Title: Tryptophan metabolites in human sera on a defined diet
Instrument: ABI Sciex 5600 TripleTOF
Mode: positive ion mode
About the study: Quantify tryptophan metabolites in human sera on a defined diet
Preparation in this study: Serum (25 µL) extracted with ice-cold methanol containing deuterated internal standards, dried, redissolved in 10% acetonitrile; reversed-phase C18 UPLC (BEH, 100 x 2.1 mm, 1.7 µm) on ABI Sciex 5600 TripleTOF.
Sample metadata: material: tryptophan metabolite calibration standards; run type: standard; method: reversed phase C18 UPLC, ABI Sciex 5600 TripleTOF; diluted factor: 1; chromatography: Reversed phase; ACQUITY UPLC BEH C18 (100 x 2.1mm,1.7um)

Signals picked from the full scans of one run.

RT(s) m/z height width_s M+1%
1079 197.176 6.7e1 44 -
1081 92.044 1.7e2 12 -
1081 253.137 1.0e2 16 -
1081 237.250 9.0e1 16 -
1081 84.952 7.2e1 62 -
1081 140.105 7.1e1 23 -
1081 181.141 6.7e1 25 -
1081 131.129 6.4e1 55 -
1081 130.172 5.2e1 18 -
1086 285.315 7.9e1 23 -
1090 255.264 1.3e2 14 -
1090 171.096 8.8e1 23 -
1093 253.134 1.1e2 14 -
1093 174.100 9.6e1 28 -
1093 311.293 7.5e1 21 -
1095 315.214 2.2e2 46 -
1095 367.342 1.1e2 25 -
1095 183.122 9.1e1 48 -
1099 357.192 2.3e2 18 -
1099 384.369 2.2e2 23 -
1099 275.195 2.0e2 9 -
1099 332.160 1.8e2 16 -
1099 457.348 1.8e2 28 -
1099 270.312 1.7e2 16 -
1099 218.135 1.7e2 16 -
1099 235.159 1.7e2 23 -
1099 125.104 1.7e2 37 -
1099 295.188 1.7e2 23 -
1099 355.155 1.5e2 32 -
1099 475.361 1.5e2 18 -
1099 226.978 1.5e2 23 -
1099 253.210 1.4e2 30 -
1099 138.990 1.4e2 14 -
1099 195.141 1.3e2 18 -
1099 327.122 1.3e2 23 -
1099 153.105 1.2e2 32 -
1099 363.120 1.0e2 21 -
1099 221.141 1.0e2 39 -
1099 209.176 1.0e2 11 -
1099 265.285 1.0e2 23 -
1099 355.118 9.8e1 18 -
1099 358.186 9.7e1 18 -
1099 339.183 9.6e1 28 -
1099 288.956 9.2e1 18 -
1099 321.285 8.3e1 23 -
1099 281.279 8.1e1 16 -
1099 204.161 7.6e1 23 -
1099 248.137 7.4e1 16 -
1099 177.073 7.2e1 30 -
1099 263.157 7.1e1 23 -
1099 243.116 6.9e1 14 -
1099 141.972 6.6e1 23 -
1102 442.354 2.0e2 16 -
1102 188.075 1.9e2 37 -
1102 164.161 1.8e2 30 -
1102 356.343 1.7e2 12 -
1102 271.147 1.6e2 16 -
1102 221.179 1.6e2 23 -
1102 385.355 1.5e2 25 -
1102 323.187 1.4e2 16 -
1102 196.125 1.4e2 23 -
1102 185.006 1.3e2 48 -
1102 182.982 1.3e2 12 -
1102 265.137 1.3e2 21 -
1102 150.042 1.2e2 57 -
1102 211.194 1.2e2 9 -
1102 256.294 1.2e2 7 -
1102 245.130 1.2e2 14 -
1102 189.077 1.2e2 30 -
1102 109.093 1.1e2 21 -
1102 311.221 1.0e2 28 -
1102 209.104 1.0e2 12 -
1102 149.074 1.0e2 30 -
1102 255.260 1.0e2 23 -
1102 171.167 9.9e1 12 -
1102 155.086 9.7e1 21 -
1102 268.135 9.0e1 30 -
1102 227.227 8.8e1 28 -
1102 229.167 8.8e1 30 -
1102 353.200 8.5e1 16 -
1102 54.037 8.5e1 44 -
1102 239.156 8.3e1 9 -
1102 243.149 8.2e1 21 -
1102 152.131 6.3e1 21 -
1104 336.172 2.1e2 18 -
1104 251.209 2.1e2 16 -
1104 226.203 1.4e2 18 -
1104 443.393 1.3e2 9 -
1104 181.103 1.2e2 28 -
1104 207.158 1.1e2 14 -
1104 351.297 1.1e2 23 -
1104 183.096 9.3e1 21 -
1104 297.277 9.0e1 44 -
1104 158.098 8.2e1 18 -
1104 151.126 7.9e1 46 -
1104 112.060 5.9e1 14 -
1104 107.095 5.7e1 25 -
1106 215.115 1.1e2 30 -
1106 240.120 8.7e1 25 -
1106 307.227 8.0e1 16 -
1106 147.105 7.5e1 39 -
1109 130.172 5.2e1 28 -
1109 117.081 4.1e1 14 -
1111 218.137 1.2e2 14 -
1111 419.374 1.2e2 18 -
1111 241.136 9.9e1 16 -
1113 97.073 7.9e1 39 -
1113 125.975 7.0e1 16 -
1113 297.167 5.5e1 14 -
1113 137.977 4.5e1 18 -
1116 257.171 1.3e2 11 -
1116 269.168 1.2e2 30 -
1116 367.218 1.1e2 9 -
1116 352.357 9.8e1 16 -
1116 299.185 8.1e1 28 -
1116 144.081 6.5e1 16 -
1116 101.069 6.1e1 23 -
1116 148.127 5.6e1 11 -
1116 89.946 5.4e1 32 -
1116 133.114 5.1e1 16 -
1118 191.126 1.1e2 25 -
1118 129.077 6.9e1 14 -
1118 183.124 6.5e1 16 -
1118 249.178 5.1e1 9 -
1118 135.940 3.9e1 18 -
1120 137.127 7.3e1 32 -
1122 135.092 9.8e1 41 -
1122 155.099 9.7e1 18 -
1122 127.971 7.7e1 37 -
1122 395.386 7.1e1 21 -
1122 255.731 6.5e1 14 -
1122 122.091 5.8e1 16 -
1122 209.177 4.4e1 18 -
1132 245.108 2.2e2 14 -
1132 235.198 2.1e2 18 -
1132 257.279 1.1e2 28 -
1134 209.109 1.4e2 25 -
1134 163.129 1.3e2 28 -
1134 51.013 1.3e2 18 -
1134 74.065 1.1e2 18 -
1134 384.375 9.3e1 21 -
1134 255.261 9.3e1 18 -
1134 116.154 7.6e1 11 -
1134 161.115 7.4e1 21 -
1134 109.074 7.4e1 16 -
1134 293.206 7.3e1 18 -
1134 135.058 7.2e1 41 -
1134 113.044 6.9e1 21 -
1134 223.195 6.9e1 28 -
1134 110.070 6.8e1 21 -
1134 487.426 6.0e1 18 -
1134 57.938 4.7e1 39 -
1136 239.265 2.3e2 14 -
1136 197.101 2.3e2 14 -
1136 213.170 2.3e2 14 -
1136 193.143 2.3e2 14 -
1136 138.142 2.3e2 16 -
1136 227.224 2.3e2 14 -
1136 271.150 2.2e2 14 -
1136 139.125 2.2e2 30 -
1136 91.063 2.2e2 11 -
1136 164.160 2.1e2 14 -
1136 158.170 2.1e2 23 -
1136 186.139 2.0e2 18 -
1136 140.001 2.0e2 11 -
1136 197.137 2.0e2 28 -
1136 111.127 1.9e2 16 -
1136 265.211 1.9e2 14 -
1136 209.138 1.9e2 14 -
1136 169.103 1.9e2 14 -
1136 167.052 1.8e2 11 -
1136 165.108 1.8e2 14 -
1136 242.312 1.8e2 14 -
1136 316.217 1.8e2 14 -
1136 429.377 1.8e2 14 -
1136 84.051 1.7e2 14 -
1136 105.963 1.7e2 14 -
1136 211.117 1.7e2 23 -
1136 443.392 1.7e2 14 -
1136 313.310 1.6e2 14 -
1136 267.152 1.6e2 14 -
1136 262.180 1.6e2 14 -
1136 101.066 1.6e2 12 -
1136 145.969 1.5e2 18 -
1136 90.985 1.5e2 11 -
1136 171.164 1.5e2 14 -
1136 166.009 1.5e2 16 -
1136 351.144 1.4e2 32 -
1136 93.078 1.4e2 14 -
1136 125.976 1.4e2 9 -
1136 95.059 1.4e2 30 -
1136 215.147 1.4e2 28 -
1136 151.145 1.3e2 14 -
1136 223.155 1.3e2 32 -
1136 211.193 1.2e2 14 -
1136 178.142 1.2e2 41 -
1136 207.160 1.2e2 9 -
1136 113.070 1.2e2 16 -
1136 285.166 1.2e2 30 -
1136 139.053 1.2e2 14 -
1136 269.168 1.2e2 16 -
1136 137.076 1.2e2 21 -
1136 170.115 1.1e2 46 -
1136 358.183 1.1e2 23 -
1136 144.116 1.0e2 14 -
1136 115.086 9.9e1 21 -
1136 83.056 9.1e1 16 -
1136 95.093 8.2e1 14 -
1136 88.083 8.0e1 9 -
1139 84.004 1.8e2 23 -
1139 300.183 1.6e2 16 -
1139 102.100 1.1e2 18 -
1139 181.142 9.7e1 21 -
1139 249.212 9.2e1 21 -
1139 371.149 8.6e1 30 -
1139 148.102 7.9e1 53 -
1139 69.017 7.3e1 18 -
1139 99.052 6.9e1 21 -
1139 81.076 6.7e1 39 -
1139 52.009 6.2e1 39 -
1141 120.092 7.1e1 14 -
1150 81.527 2.2e2 11 -
1150 268.137 1.8e2 28 -
1150 194.139 1.6e2 25 -
1150 317.146 1.5e2 30 -
1150 91.021 1.4e2 21 -
1150 151.129 1.2e2 25 -
1150 128.032 1.1e2 21 -
1150 329.201 1.1e2 9 -
1150 355.158 1.0e2 21 -
1150 132.077 9.9e1 41 -
1150 229.169 9.7e1 25 -
1150 174.100 9.3e1 30 -
1150 121.977 9.2e1 18 -
1150 220.961 8.6e1 18 -
1150 107.095 8.0e1 48 -
1150 183.983 7.3e1 23 -
1150 87.944 6.8e1 16 -
1150 75.950 6.0e1 21 -
1150 124.053 5.2e1 28 -
1150 80.947 4.6e1 23 -
1152 182.982 2.3e2 39 -
1152 97.999 2.0e2 16 -
1152 145.969 1.5e2 18 -
1152 291.192 1.5e2 32 -
1152 91.512 1.4e2 30 -
1152 82.020 1.2e2 28 -
1152 273.201 1.1e2 21 -
1152 95.093 9.5e1 21 -
1152 102.963 8.4e1 37 -
1152 74.938 8.1e1 16 -
1152 81.058 7.5e1 18 -
1152 65.969 6.4e1 28 -
1155 129.065 2.2e2 23 -
1155 383.345 2.0e2 18 -
1155 215.151 2.0e2 18 -
1155 154.983 1.9e2 28 -
1155 270.310 1.8e2 14 -
1155 131.130 1.6e2 18 -
1155 156.907 1.6e2 11 -
1155 171.098 1.5e2 21 -
1155 393.350 1.5e2 21 -
1155 185.006 1.2e2 14 -
1155 167.053 1.1e2 18 -
1155 102.100 1.1e2 21 -
1155 193.106 1.0e2 28 -
1155 191.044 9.7e1 21 -
1155 115.016 9.2e1 21 -
1155 141.998 8.3e1 16 -
1155 133.113 7.8e1 23 -
1155 155.124 7.7e1 14 -
1155 113.950 6.9e1 16 -
1155 255.152 6.9e1 18 -
1155 192.159 6.0e1 28 -
1155 68.500 5.8e1 11 -
1157 225.938 1.7e2 14 -
1157 221.179 9.1e1 18 -
1157 152.085 7.7e1 21 -
1157 158.136 6.8e1 11 -
1157 189.148 6.2e1 21 -
1157 150.999 5.4e1 18 -
1157 127.089 5.2e1 23 -
1157 88.960 4.6e1 25 -
1157 73.537 4.1e1 23 -
1157 54.500 3.1e1 21 -
1159 138.991 2.2e2 39 -
1159 101.972 2.1e2 25 -
1159 184.906 1.9e2 21 -
1159 137.978 1.6e2 23 -
1159 201.910 1.6e2 28 -
1159 258.128 1.5e2 16 -
1159 200.096 1.4e2 39 -
1159 199.114 1.4e2 28 -
1159 133.042 1.2e2 21 -
1159 247.921 1.2e2 18 -
1159 251.211 1.2e2 9 -
1159 221.142 1.1e2 16 -
1159 176.992 1.1e2 21 -
1159 141.996 1.0e2 23 -
1159 327.118 1.0e2 21 -
1159 185.134 9.6e1 18 -
1159 227.229 9.3e1 14 -
1159 158.098 9.2e1 11 -
1159 203.076 8.8e1 21 -
1159 132.972 8.6e1 16 -
1159 199.192 8.4e1 28 -
1159 237.173 8.1e1 18 -
1159 129.080 7.5e1 18 -
1159 110.985 7.0e1 21 -
1159 149.075 6.4e1 11 -
1159 96.051 5.0e1 21 -
1162 81.076 4.9e1 14 -
1162 205.180 4.8e1 21 -
1166 144.998 1.1e2 18 -
1166 123.977 5.4e1 18 -
1166 52.008 4.4e1 23 -
1168 197.939 2.2e2 18 -
1168 81.944 2.0e2 41 -
1168 105.964 1.8e2 18 -
1168 184.980 1.5e2 23 -
1168 113.117 1.4e2 12 -
1168 102.959 1.1e2 14 -
1168 140.976 1.0e2 30 -
1173 149.970 9.1e1 34 -
1173 165.079 7.1e1 32 -
1173 307.899 6.9e1 21 -
1175 239.266 1.2e2 14 -
1175 109.974 6.1e1 21 -
1182 205.111 2.0e2 18 -
1182 150.946 1.2e2 16 -
1182 265.893 1.2e2 18 -
1182 95.961 8.7e1 30 -
1182 301.925 6.9e1 9 -
1182 90.909 5.1e1 21 -
1185 291.896 1.3e2 28 -
1187 247.923 7.1e1 11 -
1189 138.978 1.4e2 14 -
1189 252.862 6.4e1 14 -
1189 161.113 6.0e1 14 -
1189 161.981 4.2e1 14 -
1191 263.896 1.0e2 21 -
1191 158.481 9.8e1 14 -
1196 166.976 9.4e1 28 -
